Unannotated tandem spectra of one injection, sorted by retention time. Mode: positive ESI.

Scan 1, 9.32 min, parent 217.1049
m/z | 217.1031 | 214.2145 | 209.0928 | 193.0001 | 180.9864 | 177.0694 | 177.0217 | 174.9913 | 173.1009 | 166.9766 | 137.0316 | 132.0022 | 130.9981 | 110.9744
rel. int. | 100 | 10 | 13 | 11 | 8 | 10 | 4 | 13 | 15 | 9 | 9 | 9 | 10 | 8

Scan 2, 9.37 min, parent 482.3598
m/z | 482.3568 | 480.2961 | 464.3248 | 441.1173 | 428.5061 | 408.4808 | 400.2369 | 389.1468 | 350.9371 | 342.9930 | 328.8773 | 309.3020 | 308.2773 | 306.9927 | 283.0589 | 229.0022 | 220.9251 | 211.1440 | 196.9685 | 196.1370 | 185.0817 | 184.0751 | 182.9381 | 165.0918 | 124.9987 | 111.1171 | 109.1039 | 104.1087
rel. int. | 100 | 13 | 12 | 10 | 15 | 12 | 12 | 12 | 13 | 13 | 10 | 11 | 10 | 16 | 12 | 15 | 10 | 10 | 10 | 12 | 10 | 20 | 15 | 11 | 13 | 16 | 12 | 62

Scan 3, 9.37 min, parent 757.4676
m/z | 757.4736 | 755.3050 | 719.0258 | 713.7896 | 689.4099 | 681.4017 | 666.0084 | 663.9914 | 646.0778 | 584.1472 | 547.0125 | 530.1412 | 522.9395 | 512.9526 | 511.1917 | 493.3161 | 489.9007 | 487.0197 | 462.9221 | 395.9366 | 365.1558 | 332.9574 | 290.8972 | 288.6816 | 280.8733 | 246.8999 | 151.0164 | 135.0054
rel. int. | 100 | 11 | 11 | 13 | 9 | 10 | 14 | 10 | 10 | 10 | 12 | 9 | 13 | 11 | 9 | 10 | 13 | 11 | 13 | 10 | 11 | 12 | 12 | 12 | 12 | 12 | 12 | 21

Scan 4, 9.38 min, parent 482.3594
m/z | 482.3586 | 470.3135 | 467.3101 | 460.0761 | 454.8236 | 443.0213 | 441.2595 | 439.3218 | 437.2594 | 409.9503 | 402.1863 | 401.1732 | 397.2604 | 282.2057 | 281.9083 | 278.1915 | 258.9453 | 249.8671 | 249.0058 | 233.0647 | 195.0821 | 184.0749 | 167.9786 | 166.0660 | 135.0124 | 125.0001 | 121.0995 | 104.1082
rel. int. | 100 | 10 | 9 | 8 | 8 | 9 | 8 | 8 | 8 | 9 | 9 | 12 | 10 | 9 | 8 | 9 | 9 | 10 | 9 | 11 | 8 | 20 | 8 | 23 | 11 | 10 | 8 | 23

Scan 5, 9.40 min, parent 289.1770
m/z | 289.1788 | 287.3056 | 287.2395 | 287.1990 | 272.2026 | 272.1468 | 269.1946 | 259.9615 | 256.1602 | 254.0813 | 242.1974 | 238.9870 | 237.1200 | 236.0303 | 232.9492 | 231.9631 | 231.0365 | 229.1528 | 221.1855 | 214.9464 | 208.1127 | 206.9229 | 197.0551 | 151.0751 | 96.9347
rel. int. | 100 | 12 | 11 | 9 | 10 | 14 | 16 | 10 | 16 | 10 | 11 | 10 | 13 | 11 | 12 | 15 | 15 | 9 | 10 | 10 | 16 | 8 | 15 | 10 | 10

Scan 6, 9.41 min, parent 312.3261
m/z | 312.3257 | 310.3067 | 310.1285 | 294.3186 | 289.1585 | 283.0087 | 279.2281 | 273.1853 | 260.1508 | 253.9924 | 251.9634 | 249.9362 | 246.1406 | 240.0989 | 239.0362 | 222.0417 | 221.0404 | 221.0168 | 201.0421 | 177.0085 | 149.0589 | 149.0079 | 148.0329 | 135.0054 | 131.0050
rel. int. | 100 | 5 | 14 | 8 | 9 | 9 | 11 | 5 | 9 | 11 | 8 | 8 | 11 | 5 | 5 | 6 | 6 | 7 | 9 | 11 | 8 | 8 | 7 | 12 | 7

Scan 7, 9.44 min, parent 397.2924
m/z | 397.2936 | 386.3096 | 377.0212 | 375.2496 | 365.2094 | 357.2177 | 340.2122 | 335.1362 | 316.2124 | 310.1706 | 308.9731 | 305.2448 | 298.2019 | 281.1769 | 280.1979 | 267.0785 | 267.0232 | 244.9587 | 241.1579 | 239.2393 | 232.8794 | 228.1597 | 225.8568 | 184.0732 | 182.0536 | 163.1414 | 149.0079 | 100.9892
rel. int. | 100 | 14 | 9 | 9 | 11 | 9 | 9 | 11 | 10 | 9 | 9 | 10 | 12 | 10 | 10 | 11 | 10 | 10 | 9 | 9 | 9 | 10 | 11 | 11 | 10 | 10 | 9 | 10

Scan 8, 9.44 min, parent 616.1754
m/z | 616.1748 | 613.8668 | 613.4921 | 596.0107 | 594.4745 | 558.1615 | 557.1628 | 555.1744 | 531.6086 | 461.9606 | 446.9381 | 423.2532 | 409.2535 | 393.9749 | 385.2112 | 361.2419 | 345.1977 | 344.2250 | 343.2259 | 342.2083 | 341.2164 | 270.9859 | 248.0991 | 235.7950 | 232.1268 | 159.1247 | 156.1389 | 155.0961
rel. int. | 100 | 12 | 18 | 12 | 11 | 18 | 32 | 14 | 11 | 15 | 11 | 11 | 12 | 12 | 11 | 11 | 12 | 17 | 26 | 29 | 12 | 12 | 13 | 17 | 14 | 12 | 12 | 12

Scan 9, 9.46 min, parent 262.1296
m/z | 262.1284 | 260.1477 | 259.1152 | 255.0340 | 241.0869 | 230.2720 | 222.1797 | 214.2439 | 211.9836 | 205.0840 | 203.1387 | 200.8504 | 193.9913 | 185.0412 | 179.9866 | 177.0033 | 173.1163 | 172.1147 | 170.9711 | 168.9680 | 151.0339 | 119.0105 | 116.0523
rel. int. | 90 | 16 | 17 | 13 | 15 | 17 | 12 | 9 | 13 | 12 | 17 | 22 | 13 | 12 | 13 | 23 | 22 | 100 | 17 | 22 | 17 | 16 | 22

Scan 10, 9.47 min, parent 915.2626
m/z | 902.1815 | 875.8769 | 843.1113 | 826.1389 | 822.9387 | 722.2584 | 677.1384 | 664.5303 | 649.1575 | 647.0381 | 645.0155 | 644.1018 | 644.0062 | 492.3620 | 469.8650 | 429.2606 | 368.0370 | 359.1722 | 297.2726 | 295.2424 | 294.2400 | 279.0587 | 274.2621 | 260.9508 | 237.1110 | 235.1110 | 155.0020 | 135.0009
rel. int. | 5 | 5 | 4 | 4 | 4 | 5 | 5 | 5 | 4 | 5 | 8 | 4 | 13 | 4 | 4 | 5 | 5 | 5 | 4 | 23 | 100 | 5 | 4 | 4 | 4 | 5 | 5 | 4

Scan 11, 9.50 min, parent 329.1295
m/z | 329.1280 | 327.3237 | 327.2445 | 327.1869 | 311.2552 | 310.3041 | 303.2350 | 288.9286 | 286.3330 | 286.0670 | 283.1227 | 282.9017 | 282.2837 | 282.0454 | 279.9337 | 267.0396 | 256.1253 | 228.2109 | 225.1068 | 225.0202 | 204.1810 | 191.9786 | 166.9768 | 156.1364 | 147.9603 | 145.1006
rel. int. | 100 | 8 | 10 | 14 | 6 | 8 | 3 | 5 | 6 | 8 | 5 | 6 | 6 | 6 | 5 | 7 | 6 | 11 | 9 | 7 | 8 | 5 | 5 | 6 | 10 | 10

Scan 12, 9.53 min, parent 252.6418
m/z | 251.0924 | 236.9363 | 221.0820 | 220.1804 | 220.1567 | 216.9791 | 210.1591 | 207.1263 | 196.9854 | 192.9519 | 191.1797 | 190.9514 | 179.0000 | 174.9072 | 172.9519 | 165.0127 | 156.9756 | 154.9419 | 151.0334 | 136.9315 | 122.9499 | 121.0995 | 118.9519 | 118.9218 | 111.9747 | 110.9766 | 101.9515 | 96.0863
rel. int. | 13 | 16 | 19 | 15 | 16 | 15 | 13 | 13 | 12 | 12 | 15 | 15 | 15 | 13 | 14 | 17 | 17 | 28 | 14 | 100 | 16 | 15 | 18 | 32 | 19 | 16 | 17 | 18

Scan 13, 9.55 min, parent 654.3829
m/z | 654.3781 | 652.7910 | 652.7300 | 652.0633 | 642.8654 | 629.3229 | 616.1716 | 551.6493 | 540.2844 | 510.2924 | 452.2118 | 443.7674 | 366.1362 | 365.1352 | 337.1066 | 316.8483 | 312.3226 | 287.6817 | 258.1582 | 247.2160 | 233.0648 | 206.7685 | 178.1156 | 177.1132 | 175.0952 | 166.0933 | 150.1374 | 124.0786
rel. int. | 100 | 17 | 29 | 17 | 17 | 19 | 36 | 17 | 16 | 16 | 17 | 18 | 30 | 39 | 17 | 17 | 20 | 16 | 27 | 17 | 16 | 19 | 19 | 16 | 23 | 17 | 18 | 16

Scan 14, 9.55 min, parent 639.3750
m/z | 639.3760 | 637.7263 | 637.3524 | 617.8874 | 614.6464 | 611.3235 | 610.6810 | 610.0241 | 609.8157 | 573.3560 | 560.2271 | 510.5442 | 485.2999 | 413.2353 | 410.9101 | 390.2313 | 366.1407 | 365.1373 | 347.9425 | 333.2152 | 311.7023 | 309.8589 | 221.1323 | 215.0866 | 212.1284 | 178.1118 | 133.0868 | 127.1455
rel. int. | 100 | 16 | 14 | 16 | 14 | 14 | 14 | 20 | 16 | 15 | 26 | 15 | 14 | 15 | 17 | 14 | 18 | 32 | 16 | 14 | 14 | 14 | 14 | 18 | 14 | 14 | 21 | 14

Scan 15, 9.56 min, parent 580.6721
m/z | 580.6697 | 579.0242 | 578.9920 | 578.6575 | 573.7659 | 573.6801 | 573.3369 | 555.9721 | 551.9885 | 551.6633 | 551.3388 | 538.6388 | 536.6591 | 469.1965 | 458.2299 | 378.9754 | 366.9268 | 355.7294 | 317.8517 | 317.1495 | 263.7973 | 243.1555 | 233.0757 | 226.1202 | 221.1396 | 219.7878 | 166.0856 | 117.0882
rel. int. | 100 | 49 | 28 | 43 | 29 | 26 | 27 | 29 | 31 | 47 | 28 | 33 | 33 | 30 | 26 | 25 | 25 | 40 | 26 | 25 | 26 | 30 | 26 | 25 | 29 | 27 | 30 | 27

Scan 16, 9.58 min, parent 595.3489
m/z | 595.3456 | 593.6852 | 593.3483 | 570.9473 | 570.6316 | 568.2218 | 567.2159 | 566.3221 | 519.9541 | 451.2382 | 427.2157 | 375.0571 | 365.1319 | 355.7182 | 343.1554 | 313.1620 | 298.1616 | 297.1239 | 270.0891 | 247.2097 | 232.1427 | 218.1181 | 210.1195 | 199.1168 | 178.1145 | 144.0755 | 133.0861 | 102.0681
rel. int. | 100 | 28 | 21 | 12 | 11 | 28 | 38 | 12 | 12 | 15 | 11 | 11 | 20 | 11 | 12 | 13 | 12 | 11 | 13 | 15 | 11 | 11 | 12 | 12 | 12 | 12 | 17 | 13

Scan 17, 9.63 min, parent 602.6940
m/z | 600.9847 | 600.6406 | 600.3107 | 599.9843 | 586.3721 | 582.3502 | 581.6827 | 581.3405 | 581.0033 | 580.6745 | 566.6599 | 566.3289 | 565.9976 | 546.6174 | 536.9729 | 531.5173 | 520.2992 | 451.2250 | 394.9357 | 376.8980 | 373.4171 | 303.1278 | 291.2325 | 277.0980 | 251.0799 | 177.1120 | 166.0831 | 131.0735
rel. int. | 16 | 19 | 41 | 32 | 13 | 26 | 19 | 23 | 65 | 100 | 28 | 18 | 14 | 14 | 14 | 14 | 16 | 16 | 13 | 19 | 14 | 14 | 19 | 34 | 16 | 21 | 25 | 14

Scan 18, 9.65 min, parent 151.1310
m/z | 151.1311 | 149.1175 | 149.0616 | 148.1118 | 138.0945 | 136.1073 | 135.1044 | 135.0126 | 134.1203 | 134.0967 | 132.0048 | 128.0178 | 122.0948 | 122.0542 | 122.0366 | 120.0821 | 118.0681 | 110.0061 | 109.0916 | 107.0713 | 106.0652 | 103.0527 | 96.9329
rel. int. | 26 | 1 | 1 | 2 | 1 | 17 | 100 | 1 | 1 | 37 | 1 | 1 | 3 | 1 | 1 | 5 | 2 | 1 | 1 | 3 | 3 | 2 | 1

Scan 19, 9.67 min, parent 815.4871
m/z | 815.4871 | 813.6855 | 813.4890 | 813.0159 | 805.5223 | 804.4721 | 791.9167 | 782.4579 | 779.4155 | 772.4609 | 771.4603 | 769.4633 | 757.8810 | 749.5857 | 648.9348 | 645.5071 | 614.3212 | 604.3682 | 555.3766 | 484.6778 | 437.2350 | 365.1344 | 365.0995 | 247.2068 | 188.0994 | 184.0733 | 144.0766 | 133.0862
rel. int. | 100 | 31 | 10 | 14 | 8 | 9 | 11 | 10 | 9 | 10 | 20 | 10 | 9 | 8 | 8 | 10 | 10 | 9 | 8 | 10 | 9 | 9 | 8 | 9 | 10 | 57 | 11 | 8

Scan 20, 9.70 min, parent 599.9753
m/z | 599.9766 | 598.3056 | 597.9611 | 597.7957 | 597.6205 | 597.2671 | 590.6497 | 578.2319 | 573.6731 | 566.9905 | 566.3341 | 565.9932 | 564.6828 | 557.2964 | 407.2071 | 377.2457 | 368.1097 | 296.1860 | 291.2269 | 279.8472 | 277.1172 | 268.9848 | 221.8077 | 210.1159 | 162.9485 | 157.0754 | 144.0670 | 133.0863
rel. int. | 100 | 45 | 30 | 22 | 20 | 32 | 27 | 25 | 20 | 22 | 21 | 29 | 26 | 23 | 21 | 19 | 20 | 20 | 51 | 23 | 24 | 22 | 24 | 22 | 23 | 21 | 20 | 34

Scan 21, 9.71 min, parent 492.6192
m/z | 490.9492 | 490.4652 | 490.0158 | 463.9449 | 463.2688 | 448.9347 | 419.1835 | 411.1685 | 407.1977 | 337.1726 | 303.1382 | 303.0966 | 299.1665 | 293.1353 | 277.1007 | 254.1520 | 234.0747 | 231.1261 | 226.1233 | 188.1049 | 155.0988 | 141.0730 | 137.0598 | 133.0931
rel. int. | 100 | 21 | 23 | 22 | 32 | 19 | 22 | 22 | 25 | 21 | 20 | 21 | 21 | 19 | 20 | 22 | 21 | 19 | 19 | 20 | 36 | 21 | 19 | 21

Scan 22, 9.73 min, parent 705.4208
m/z | 705.4217 | 703.4361 | 702.9538 | 702.4015 | 702.3040 | 701.5553 | 699.9063 | 669.7739 | 669.3824 | 663.4073 | 662.4051 | 661.8970 | 644.0090 | 574.3621 | 537.2404 | 474.9650 | 428.7578 | 423.4051 | 399.2545 | 366.9651 | 366.1428 | 365.1341 | 293.9673 | 265.1730 | 248.2059 | 184.0733 | 177.1157 | 135.0009
rel. int. | 100 | 8 | 9 | 4 | 3 | 4 | 4 | 4 | 3 | 4 | 5 | 5 | 8 | 3 | 4 | 3 | 4 | 4 | 3 | 3 | 7 | 7 | 3 | 3 | 3 | 10 | 3 | 3

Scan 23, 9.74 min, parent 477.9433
m/z | 477.9457 | 476.2845 | 476.1901 | 475.3875 | 444.3463 | 437.2348 | 436.3198 | 435.9665 | 428.8814 | 401.1097 | 394.2873 | 393.1540 | 384.0601 | 362.1885 | 331.6661 | 325.1886 | 308.2881 | 291.2235 | 285.0482 | 277.1007 | 233.0679 | 232.1240 | 215.0633 | 192.9174 | 191.1083 | 166.0908 | 156.1390
rel. int. | 100 | 16 | 14 | 12 | 15 | 12 | 12 | 11 | 16 | 13 | 13 | 14 | 14 | 14 | 13 | 12 | 12 | 11 | 12 | 12 | 13 | 13 | 12 | 13 | 13 | 14 | 14

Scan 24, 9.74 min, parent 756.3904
m/z | 756.3911 | 754.4020 | 753.2829 | 752.5101 | 749.9572 | 717.4477 | 708.9333 | 705.9175 | 705.4371 | 705.4016 | 683.4233 | 603.3361 | 594.8990 | 567.2347 | 546.8408 | 526.0485 | 514.9472 | 455.1466 | 441.2891 | 397.1972 | 388.2711 | 247.2152 | 210.1101 | 192.1055 | 184.0679 | 166.0985 | 153.0779 | 144.0814
rel. int. | 100 | 20 | 20 | 17 | 21 | 18 | 19 | 40 | 24 | 29 | 18 | 17 | 17 | 17 | 20 | 20 | 19 | 31 | 21 | 19 | 19 | 20 | 17 | 17 | 25 | 23 | 20 | 21

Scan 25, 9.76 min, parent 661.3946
m/z | 661.3938 | 659.5338 | 659.4140 | 659.0884 | 658.9252 | 658.8839 | 658.3675 | 617.8976 | 596.4292 | 551.9862 | 497.2541 | 451.2131 | 382.9214 | 380.9232 | 365.1411 | 364.9107 | 363.9188 | 362.9138 | 358.2773 | 341.2090 | 306.1603 | 247.2071 | 243.1588 | 235.1386 | 175.1443 | 168.1103 | 144.0766 | 135.0014
rel. int. | 100 | 5 | 10 | 4 | 10 | 8 | 4 | 4 | 5 | 5 | 5 | 6 | 12 | 17 | 12 | 23 | 14 | 56 | 8 | 6 | 4 | 5 | 4 | 4 | 4 | 5 | 4 | 4

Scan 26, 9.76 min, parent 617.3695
m/z | 617.3679 | 615.3757 | 615.3146 | 614.9852 | 614.8886 | 614.3485 | 602.7742 | 596.0162 | 595.3392 | 573.8615 | 558.2836 | 557.1646 | 554.3249 | 545.9337 | 539.9995 | 527.2908 | 475.9849 | 319.2229 | 311.1988 | 309.1903 | 292.2396 | 291.9406 | 290.9349 | 287.1816 | 273.1396 | 265.1745 | 199.1309 | 193.1220
rel. int. | 100 | 5 | 6 | 11 | 11 | 9 | 6 | 6 | 5 | 5 | 7 | 13 | 7 | 5 | 6 | 6 | 5 | 5 | 5 | 5 | 11 | 6 | 8 | 7 | 5 | 9 | 5 | 5

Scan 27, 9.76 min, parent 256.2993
m/z | 256.2997 | 254.2116 | 240.2688 | 239.1457 | 236.9395 | 236.0673 | 233.0103 | 215.0458 | 214.2149 | 213.9673 | 212.1141 | 211.9982 | 198.1100 | 195.1157 | 172.1259 | 166.9872 | 159.1124 | 149.0056 | 146.1287 | 141.0682 | 130.9892 | 105.0309
rel. int. | 100 | 5 | 6 | 8 | 9 | 13 | 13 | 16 | 9 | 8 | 11 | 16 | 15 | 8 | 11 | 11 | 11 | 10 | 10 | 8 | 10 | 10

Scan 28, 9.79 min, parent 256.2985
m/z | 256.3008 | 254.1133 | 233.2108 | 214.2178 | 214.0168 | 194.9906 | 183.9087 | 181.1581 | 181.0241 | 174.9784 | 173.0043 | 158.0647 | 149.0129 | 131.0006 | 111.9116
rel. int. | 100 | 7 | 7 | 6 | 12 | 11 | 6 | 7 | 9 | 8 | 14 | 6 | 6 | 14 | 10

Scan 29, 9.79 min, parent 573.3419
m/z | 573.3418 | 571.2896 | 571.0236 | 570.9548 | 570.6171 | 551.6659 | 551.3364 | 544.7719 | 536.7497 | 510.3044 | 449.2346 | 425.8576 | 363.1930 | 332.8633 | 301.0489 | 287.1623 | 259.1441 | 247.2036 | 246.1409 | 221.1404 | 220.1185 | 220.0890 | 199.1267 | 175.0969 | 173.0829 | 169.9241 | 166.0959 | 102.0682
rel. int. | 100 | 11 | 8 | 21 | 43 | 15 | 11 | 9 | 9 | 9 | 9 | 10 | 9 | 18 | 10 | 9 | 9 | 9 | 9 | 12 | 9 | 9 | 8 | 10 | 10 | 8 | 11 | 11

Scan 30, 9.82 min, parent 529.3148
m/z | 529.3159 | 527.6060 | 527.2570 | 527.1946 | 526.8102 | 518.8292 | 518.3353 | 509.3533 | 507.9708 | 507.2893 | 497.9331 | 486.2430 | 485.5191 | 457.9147 | 455.2383 | 438.0299 | 437.9716 | 355.2154 | 327.2158 | 322.9994 | 320.9781 | 239.9388 | 201.1241 | 199.1252 | 177.1146 | 175.1043 | 141.0942 | 102.0661
rel. int. | 100 | 14 | 10 | 11 | 10 | 16 | 11 | 10 | 13 | 13 | 10 | 10 | 16 | 13 | 10 | 10 | 12 | 11 | 10 | 10 | 10 | 12 | 10 | 12 | 12 | 11 | 11 | 12

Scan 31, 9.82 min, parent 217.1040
m/z | 217.1023 | 215.1275 | 215.0866 | 211.2078 | 211.1355 | 205.0892 | 195.0183 | 193.0043 | 187.0690 | 178.0508 | 176.9319 | 176.0330 | 175.9987 | 174.9885 | 165.0076 | 149.1344 | 130.9995 | 125.0248 | 120.1531 | 100.9873 | 100.9673 | 98.9734
rel. int. | 100 | 9 | 12 | 12 | 11 | 16 | 14 | 14 | 14 | 16 | 12 | 12 | 9 | 12 | 7 | 9 | 12 | 9 | 5 | 6 | 9 | 14

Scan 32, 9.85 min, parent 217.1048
m/z | 217.1042 | 215.1189 | 214.9875 | 199.0804 | 199.0607 | 197.0124 | 196.9939 | 196.1289 | 195.0490 | 193.0004 | 177.0220 | 175.9407 | 174.9943 | 167.0001 | 160.0350 | 159.1224 | 154.1040 | 151.0313 | 150.0131 | 145.0745 | 132.0711 | 131.0826 | 128.9857
rel. int. | 100 | 11 | 17 | 9 | 14 | 13 | 15 | 9 | 13 | 8 | 12 | 13 | 13 | 9 | 14 | 10 | 14 | 8 | 8 | 13 | 11 | 10 | 8

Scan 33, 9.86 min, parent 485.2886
m/z | 485.2908 | 463.2753 | 447.3572 | 439.4851 | 425.2706 | 411.2252 | 393.1265 | 388.2095 | 375.0612 | 373.2327 | 353.6832 | 352.1839 | 342.3035 | 338.2040 | 335.1767 | 311.3182 | 295.1937 | 272.0323 | 246.1066 | 222.1398 | 207.0492 | 199.1233 | 184.9818 | 172.0555 | 168.1465 | 156.9782 | 133.0862 | 121.0690
rel. int. | 100 | 15 | 17 | 16 | 18 | 12 | 12 | 16 | 15 | 15 | 14 | 12 | 31 | 14 | 14 | 14 | 12 | 13 | 13 | 19 | 15 | 16 | 13 | 13 | 12 | 13 | 13 | 13

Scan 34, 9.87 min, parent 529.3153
m/z | 529.3145 | 527.3641 | 527.3207 | 526.6469 | 526.3072 | 507.9533 | 499.5691 | 486.2609 | 458.0514 | 455.2912 | 455.2509 | 426.8029 | 422.8977 | 396.3095 | 353.1781 | 349.0202 | 321.0426 | 317.1604 | 315.1858 | 311.1989 | 287.1422 | 281.0472 | 278.1786 | 230.1484 | 221.1343 | 195.0018 | 190.0753 | 147.0758
rel. int. | 100 | 5 | 7 | 7 | 10 | 6 | 6 | 6 | 5 | 5 | 5 | 6 | 6 | 5 | 6 | 6 | 6 | 6 | 6 | 6 | 5 | 6 | 6 | 5 | 7 | 5 | 7 | 8

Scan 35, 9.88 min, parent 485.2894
m/z | 485.2907 | 483.5919 | 483.2798 | 482.2820 | 474.3019 | 473.7820 | 471.0222 | 447.2333 | 429.2486 | 423.2088 | 371.2399 | 370.4428 | 368.7058 | 343.3154 | 342.3072 | 341.3004 | 336.6796 | 331.9890 | 323.0176 | 310.1606 | 297.9458 | 293.8753 | 253.1467 | 221.0408 | 210.1074 | 184.9466 | 177.1147 | 165.0921
rel. int. | 100 | 10 | 15 | 10 | 10 | 9 | 11 | 10 | 9 | 9 | 9 | 10 | 11 | 9 | 15 | 10 | 10 | 11 | 11 | 9 | 10 | 9 | 9 | 10 | 10 | 11 | 12 | 12

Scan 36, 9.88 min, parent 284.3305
m/z | 284.3308 | 282.2794 | 269.2200 | 267.2090 | 265.9677 | 264.2471 | 263.7038 | 259.9683 | 254.0658 | 248.2499 | 243.2551 | 243.1340 | 208.1130 | 204.9383 | 194.0031 | 179.1440 | 176.9188 | 153.1667 | 149.0251 | 147.1120 | 145.1009 | 141.0943 | 141.0683 | 131.0872 | 131.0029 | 129.0693 | 121.1040 | 95.0901
rel. int. | 100 | 7 | 6 | 9 | 10 | 6 | 7 | 10 | 8 | 7 | 8 | 6 | 11 | 7 | 7 | 9 | 5 | 11 | 9 | 8 | 7 | 10 | 6 | 9 | 10 | 7 | 9 | 9

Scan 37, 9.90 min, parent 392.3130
m/z | 392.3128 | 390.3233 | 389.6905 | 377.2534 | 375.2499 | 372.2758 | 362.0105 | 356.1125 | 350.9971 | 349.1873 | 349.0035 | 347.9983 | 329.9974 | 329.0003 | 317.0575 | 308.9838 | 307.0941 | 301.1395 | 259.0608 | 258.0847 | 257.0690 | 256.0717 | 255.0468 | 252.0584 | 241.0582 | 166.9691 | 149.0235 | 148.0185
rel. int. | 100 | 10 | 13 | 21 | 12 | 14 | 10 | 12 | 12 | 17 | 11 | 10 | 11 | 10 | 10 | 12 | 10 | 16 | 10 | 10 | 11 | 11 | 10 | 12 | 16 | 12 | 10 | 12

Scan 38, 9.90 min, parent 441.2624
m/z | 441.2632 | 439.3639 | 439.3120 | 439.2680 | 438.3351 | 437.1932 | 420.7433 | 419.2383 | 403.1850 | 364.9663 | 361.6849 | 357.0896 | 355.7933 | 353.2789 | 344.9680 | 313.1925 | 307.9771 | 295.0944 | 265.9838 | 262.9222 | 244.1217 | 240.0344 | 237.9423 | 216.9089 | 206.0509 | 158.9517 | 144.0742 | 111.0710
rel. int. | 100 | 12 | 9 | 13 | 11 | 12 | 9 | 10 | 10 | 9 | 11 | 13 | 10 | 9 | 9 | 10 | 11 | 10 | 10 | 14 | 13 | 10 | 12 | 10 | 11 | 13 | 12 | 15

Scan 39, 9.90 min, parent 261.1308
m/z | 261.1295 | 259.2851 | 259.1057 | 259.0480 | 246.9908 | 243.1742 | 238.9503 | 237.9423 | 234.1082 | 227.0370 | 223.1821 | 209.0499 | 203.1387 | 201.0959 | 197.0357 | 191.0395 | 188.9738 | 174.9889 | 171.1169 | 159.1174 | 156.9782 | 151.0239 | 136.9363 | 131.0039 | 112.9879 | 107.0887 | 100.9913
rel. int. | 100 | 18 | 7 | 4 | 7 | 4 | 8 | 7 | 3 | 6 | 6 | 7 | 6 | 5 | 5 | 5 | 9 | 5 | 8 | 8 | 6 | 6 | 9 | 9 | 7 | 4 | 6

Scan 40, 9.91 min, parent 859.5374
m/z | 859.5377 | 836.0936 | 833.0178 | 813.8864 | 812.4733 | 802.5707 | 773.4596 | 767.9181 | 747.9312 | 717.8422 | 688.3867 | 602.2220 | 587.2495 | 558.1612 | 540.2753 | 532.4858 | 513.8233 | 430.1766 | 384.3917 | 372.9173 | 359.0253 | 354.2634 | 353.2827 | 341.4102 | 325.2173 | 314.9984 | 276.1540 | 218.9772
rel. int. | 100 | 14 | 15 | 12 | 12 | 11 | 14 | 11 | 12 | 13 | 13 | 12 | 11 | 12 | 11 | 12 | 12 | 15 | 11 | 12 | 11 | 11 | 12 | 12 | 12 | 11 | 14 | 15

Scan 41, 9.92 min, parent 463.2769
m/z | 463.2747 | 460.2644 | 456.2852 | 435.2264 | 435.1483 | 433.9120 | 417.1749 | 413.8200 | 410.1562 | 402.2585 | 395.1888 | 395.0187 | 392.3063 | 347.1709 | 316.9406 | 289.1453 | 276.9616 | 243.1183 | 228.1418 | 221.0347 | 220.9815 | 198.9680 | 184.0975 | 184.0733 | 171.0616 | 149.0202 | 133.0862 | 132.9829
rel. int. | 100 | 6 | 5 | 5 | 5 | 5 | 5 | 5 | 5 | 5 | 6 | 5 | 5 | 7 | 5 | 4 | 5 | 5 | 7 | 6 | 6 | 5 | 5 | 6 | 6 | 5 | 5 | 5

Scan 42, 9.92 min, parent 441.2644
m/z | 441.2632 | 439.7478 | 439.3180 | 438.4883 | 430.3376 | 430.0775 | 429.3391 | 411.0434 | 400.0940 | 399.0517 | 377.2844 | 369.0075 | 335.2603 | 324.3350 | 319.2050 | 312.6996 | 297.3105 | 295.0568 | 240.0190 | 221.1413 | 216.0977 | 215.1042 | 215.0604 | 155.1042 | 148.0718 | 135.0025 | 121.0711 | 102.9426
rel. int. | 100 | 10 | 9 | 8 | 10 | 9 | 8 | 10 | 10 | 8 | 11 | 9 | 9 | 9 | 9 | 9 | 8 | 9 | 9 | 8 | 9 | 9 | 8 | 9 | 8 | 14 | 9 | 11

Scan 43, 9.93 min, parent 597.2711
m/z | 597.2624 | 595.3792 | 593.0172 | 581.3228 | 574.0187 | 571.6609 | 569.2795 | 566.8461 | 548.8904 | 539.4706 | 520.2356 | 495.2058 | 476.7189 | 419.2057 | 415.1815 | 384.7429 | 384.1381 | 380.9501 | 333.2228 | 296.7103 | 261.0345 | 259.1185 | 244.8156 | 236.0947 | 200.0643 | 173.0200 | 133.1045 | 133.0816
rel. int. | 47 | 100 | 13 | 19 | 16 | 13 | 13 | 15 | 15 | 13 | 14 | 13 | 14 | 13 | 12 | 14 | 19 | 16 | 16 | 12 | 14 | 13 | 13 | 14 | 16 | 12 | 14 | 15

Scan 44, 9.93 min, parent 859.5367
m/z | 859.5377 | 857.6371 | 835.1099 | 778.5989 | 770.9377 | 764.9979 | 650.1469 | 649.1628 | 643.3699 | 638.8699 | 625.2109 | 620.9684 | 596.8520 | 596.3513 | 568.0313 | 527.8896 | 527.3410 | 526.1671 | 515.1866 | 512.1510 | 430.9240 | 367.1938 | 329.9829 | 250.9349 | 237.1448 | 185.0737 | 137.0994 | 135.0047
rel. int. | 100 | 7 | 9 | 9 | 7 | 8 | 8 | 10 | 7 | 8 | 7 | 6 | 6 | 10 | 6 | 6 | 6 | 7 | 7 | 6 | 9 | 7 | 9 | 10 | 8 | 6 | 8 | 11

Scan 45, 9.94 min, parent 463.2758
m/z | 463.2756 | 461.2512 | 460.7669 | 460.2687 | 453.1956 | 442.8248 | 435.2853 | 432.3050 | 404.1407 | 393.3316 | 392.9646 | 373.9750 | 373.2172 | 371.1628 | 370.9369 | 357.7594 | 351.9186 | 336.0005 | 330.9525 | 322.9637 | 317.1815 | 300.0966 | 273.1954 | 221.1383 | 221.0288 | 215.0779 | 171.0596 | 123.0853
rel. int. | 100 | 11 | 17 | 12 | 12 | 13 | 19 | 12 | 12 | 12 | 17 | 11 | 14 | 11 | 12 | 13 | 16 | 15 | 13 | 13 | 11 | 12 | 12 | 16 | 12 | 13 | 11 | 15

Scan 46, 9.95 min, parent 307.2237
m/z | 307.2238 | 305.2451 | 305.1601 | 302.1306 | 292.2705 | 289.2198 | 287.2366 | 286.0706 | 284.0746 | 271.2548 | 269.2329 | 266.9519 | 266.0654 | 261.1953 | 260.9638 | 257.0052 | 246.1283 | 236.9211 | 235.1721 | 219.2159 | 218.8712 | 211.9662 | 199.1056 | 185.1252 | 164.1574 | 139.1084 | 134.1398 | 98.9734
rel. int. | 100 | 9 | 18 | 7 | 9 | 8 | 11 | 11 | 6 | 11 | 7 | 10 | 13 | 11 | 13 | 14 | 13 | 8 | 11 | 10 | 10 | 9 | 14 | 9 | 9 | 6 | 7 | 5

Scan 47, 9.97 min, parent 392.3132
m/z | 392.3149 | 371.2664 | 370.2548 | 354.6754 | 354.2895 | 349.9649 | 348.6631 | 323.1961 | 317.0999 | 308.2600 | 307.2999 | 299.0803 | 269.0713 | 262.0547 | 249.0750 | 246.9250 | 246.0876 | 241.0591 | 236.0671 | 226.0442 | 223.1047 | 203.1358 | 193.9969 | 180.0640 | 174.1264 | 149.0227 | 122.0013 | 116.9913
rel. int. | 100 | 6 | 8 | 8 | 8 | 7 | 9 | 7 | 8 | 7 | 7 | 7 | 7 | 8 | 7 | 7 | 7 | 6 | 7 | 7 | 7 | 9 | 7 | 6 | 7 | 7 | 7 | 7

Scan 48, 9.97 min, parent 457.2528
m/z | 457.2531 | 444.0693 | 432.8885 | 420.2494 | 391.9276 | 388.8722 | 346.1481 | 310.2794 | 296.9604 | 294.0423 | 286.1364 | 285.1363 | 281.1304 | 281.0670 | 260.0739 | 256.1285 | 253.0800 | 236.1599 | 227.1149 | 221.1738 | 220.1833 | 189.0777 | 178.1217 | 172.1127 | 151.0923 | 150.0937 | 137.0691 | 69.0797
rel. int. | 100 | 9 | 10 | 9 | 9 | 11 | 10 | 10 | 10 | 9 | 14 | 41 | 9 | 10 | 9 | 12 | 9 | 29 | 9 | 17 | 10 | 9 | 12 | 9 | 11 | 9 | 9 | 9

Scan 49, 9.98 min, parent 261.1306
m/z | 261.1310 | 259.2846 | 259.1148 | 259.0927 | 258.2765 | 257.8961 | 245.1426 | 243.9879 | 239.0394 | 238.1165 | 233.9681 | 230.9913 | 223.1850 | 222.1857 | 221.1501 | 211.0747 | 203.1528 | 189.1626 | 184.1165 | 176.0171 | 172.1127 | 167.9967 | 166.9742 | 161.0991 | 154.9401 | 131.0055
rel. int. | 100 | 12 | 7 | 11 | 19 | 4 | 10 | 10 | 11 | 4 | 10 | 8 | 8 | 10 | 9 | 13 | 7 | 11 | 7 | 10 | 6 | 14 | 11 | 8 | 10 | 16

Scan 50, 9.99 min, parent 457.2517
m/z | 457.2497 | 455.2015 | 454.3400 | 427.2101 | 388.9193 | 381.9217 | 286.1411 | 285.1363 | 272.0616 | 260.0720 | 236.1584 | 233.9528 | 228.1327 | 222.1782 | 221.1764 | 219.9324 | 207.1664 | 195.0989 | 178.1228 | 156.1364 | 152.0626 | 150.0874 | 149.0274 | 137.0737 | 136.0736 | 127.0221 | 108.0422 | 94.0251
rel. int. | 100 | 14 | 11 | 15 | 11 | 11 | 19 | 36 | 13 | 13 | 21 | 14 | 12 | 13 | 17 | 15 | 11 | 13 | 12 | 11 | 15 | 11 | 15 | 13 | 16 | 14 | 11 | 13

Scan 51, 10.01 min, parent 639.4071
m/z | 639.4070 | 637.4417 | 636.4623 | 619.3619 | 614.7055 | 602.0068 | 567.3434 | 562.4100 | 553.2952 | 510.1215 | 501.9690 | 440.9294 | 388.3464 | 338.3318 | 333.2081 | 327.2260 | 327.1149 | 273.2150 | 257.2253 | 254.9322 | 247.9926 | 244.9431 | 230.1202 | 202.0848 | 199.1012 | 172.0709 | 156.0767 | 135.0032
rel. int. | 100 | 2 | 2 | 2 | 2 | 2 | 2 | 2 | 5 | 2 | 2 | 2 | 2 | 2 | 2 | 2 | 2 | 2 | 2 | 2 | 2 | 2 | 2 | 2 | 2 | 2 | 2 | 2

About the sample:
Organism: Streptococcus gordonii
Acquired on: maXis
Material: biofilm extract
Title: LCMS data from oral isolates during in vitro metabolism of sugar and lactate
